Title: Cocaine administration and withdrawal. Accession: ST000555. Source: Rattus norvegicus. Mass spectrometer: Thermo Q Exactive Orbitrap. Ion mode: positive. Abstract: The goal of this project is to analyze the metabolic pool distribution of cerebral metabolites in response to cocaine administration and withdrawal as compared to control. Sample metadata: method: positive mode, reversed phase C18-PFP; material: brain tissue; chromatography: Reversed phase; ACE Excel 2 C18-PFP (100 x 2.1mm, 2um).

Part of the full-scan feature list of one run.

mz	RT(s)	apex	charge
175.2	38	8.3e6	1
156.1	38	1.7e6	1
170.2	38	3.1e5	-
266.2	38	2.0e5	-
104.2	38	1.9e7	1
224.2	38	4.0e5	1
243.0	38	1.8e5	-
151.0	39	4.0e5	-
179.0	39	3.3e5	-
133.1	39	2.2e5	-
134.2	39	1.9e5	-
90.1	39	1.8e7	1
184.1	39	1.4e6	-
216.1	39	6.2e5	1
215.1	39	2.8e5	-
276.2	39	2.0e5	-
277.0	40	9.1e5	1
269.9	40	4.4e5	-
258.2	40	5.6e6	1
162.2	40	4.1e6	1
120.1	40	2.4e6	-
306.9	40	2.9e5	1
132.2	40	2.4e5	-
294.8	40	2.3e5	-
208.9	40	1.9e5	1
299.9	40	1.8e5	1
148.1	40	1.3e7	1
333.9	40	1.8e5	-
291.1	40	1.6e5	1
198.2	41	7.6e5	1
334.8	41	6.3e5	1
121.2	41	4.3e5	1
327.8	41	3.8e5	1
319.9	41	1.6e5	1
252.1	41	4.7e5	-
170.1	41	4.6e5	1
169.2	41	3.6e5	-
248.1	41	2.0e5	-
349.9	41	1.7e5	1
166.1	42	1.7e6	1
285.9	42	1.0e6	1
278.9	42	6.5e5	1
118.2	42	7.1e5	1
205.2	42	4.3e5	-
99.1	42	2.0e5	-
146.2	43	1.0e6	-
440.8	43	5.3e5	1
310.1	43	5.3e5	1
191.1	43	4.1e5	1
282.1	43	3.6e5	1
222.1	43	3.4e5	-
173.1	43	2.4e5	-
93.1	43	1.8e7	1
124.9	43	8.5e5	-
153.0	43	5.0e5	1
127.2	43	3.3e5	1
782.7	43	2.6e5	1
514.9	43	2.4e5	1
185.0	44	2.9e6	1
104.1	44	2.1e6	1
110.2	44	1.9e6	-
111.0	44	1.7e6	1
360.0	44	7.9e5	1
684.8	44	6.7e5	1
701.8	44	3.8e5	1
203.2	44	1.3e6	1
157.1	44	1.2e6	1
162.1	44	6.0e5	-
230.3	44	5.8e5	-
457.9	44	4.1e5	1
116.1	45	3.7e7	1
230.9	45	3.1e6	1
207.8	45	7.5e5	1
175.9	45	2.7e5	-
337.0	45	2.1e5	1
272.0	47	1.5e6	1
508.8	47	6.9e5	1
525.6	47	4.0e5	-
758.5	48	2.0e5	-
175.1	49	1.9e6	-
198.1	49	3.1e5	1
522.0	49	1.2e6	1
486.8	49	2.4e5	1
504.7	50	3.0e5	1
168.1	50	2.6e5	-
306.0	50	2.4e5	1
176.2	50	1.1e6	1
255.0	51	2.8e6	1
150.1	52	1.1e6	1
684.0	53	9.9e5	1
666.9	53	9.5e5	1
228.1	53	3.5e5	1
278.1	54	7.6e5	1
160.2	54	3.9e5	1
102.2	55	1.9e5	-
136.1	55	2.2e5	1
368.9	56	5.6e5	1
174.1	56	6.8e5	1
666.8	56	3.9e5	1
118.1	57	5.2e7	1
784.0	57	1.3e6	1
234.2	57	4.3e5	-
177.9	57	2.0e5	1
234.9	58	1.6e6	1
244.0	58	5.4e5	1
487.0	58	2.2e5	1
146.2	59	1.1e6	1
130.1	61	1.4e6	1
113.1	61	4.8e5	-
104.2	61	3.4e5	-
217.2	61	2.2e5	1
189.2	62	2.5e5	1
324.0	62	3.0e5	1
245.1	62	1.8e5	-
846.0	63	9.0e5	1
828.8	63	8.0e5	1
828.2	63	2.3e5	-
845.3	63	1.8e5	-
256.2	64	2.1e5	1
204.2	64	2.9e5	1
338.8	64	1.7e5	1
170.1	65	9.2e6	1
998.0	65	4.1e5	1
91.2	65	2.0e5	-
130.2	65	2.8e5	-
169.1	66	1.5e6	-
336.8	66	7.0e5	1
176.1	66	2.6e5	-
124.1	66	1.3e6	1
153.1	67	2.3e7	1
304.7	67	2.5e5	1
488.5	67	1.9e5	-
656.4	67	1.6e5	1
301.7	67	1.7e5	-
150.1	67	9.6e6	1
102.2	67	3.5e5	-
198.1	67	2.8e5	1
300.8	67	1.6e5	-
990.9	68	2.8e5	1
297.7	68	2.3e5	-
280.1	68	5.1e6	1
149.0	68	1.5e6	-
166.0	68	1.4e6	1
131.1	68	1.6e5	-
137.1	69	1.6e6	1
123.1	69	2.9e5	-
247.2	69	2.8e5	1
230.2	69	2.1e5	-
114.2	69	5.9e5	1
93.1	70	1.0e6	1
282.2	73	2.9e5	1
756.2	73	2.5e5	1
675.1	73	1.8e5	1
747.6	74	3.0e5	-
828.7	74	4.5e5	1
316.2	74	3.2e5	1
346.2	74	1.7e5	1
837.2	75	3.5e5	1
820.0	75	2.8e5	1
900.9	75	1.8e5	1
909.6	75	1.8e5	-
202.2	76	3.0e5	1
153.1	76	1.5e6	1
312.1	76	4.4e5	1
259.0	76	4.4e5	1
281.9	76	1.8e5	1
124.1	76	4.9e5	-
348.1	76	3.7e5	1
107.2	76	3.2e5	-
221.1	76	2.3e5	-
391.0	76	2.3e5	1
139.0	76	2.0e5	-
225.1	77	3.2e6	1
130.1	77	6.0e5	-
241.2	77	2.9e5	1
223.1	77	2.0e5	-
147.1	77	1.6e5	-
162.0	78	1.7e5	-
288.9	78	2.0e5	1
233.1	79	2.9e5	1
374.1	79	2.3e5	-
190.1	79	1.9e5	1
488.8	79	5.9e5	1
375.0	79	2.1e5	-
488.1	79	1.7e5	-
186.1	80	6.6e6	1
429.8	80	9.8e5	1
673.3	80	3.6e5	1
429.1	80	2.8e5	-
370.9	80	1.7e5	1
245.1	80	1.1e6	1
182.2	80	4.8e5	1
118.1	81	7.5e5	-
326.2	81	1.7e5	1
196.1	81	5.9e5	1
119.1	82	3.2e5	1
174.2	82	1.7e5	-
136.1	82	1.6e5	-
238.1	83	8.4e5	1
181.2	83	2.1e5	-
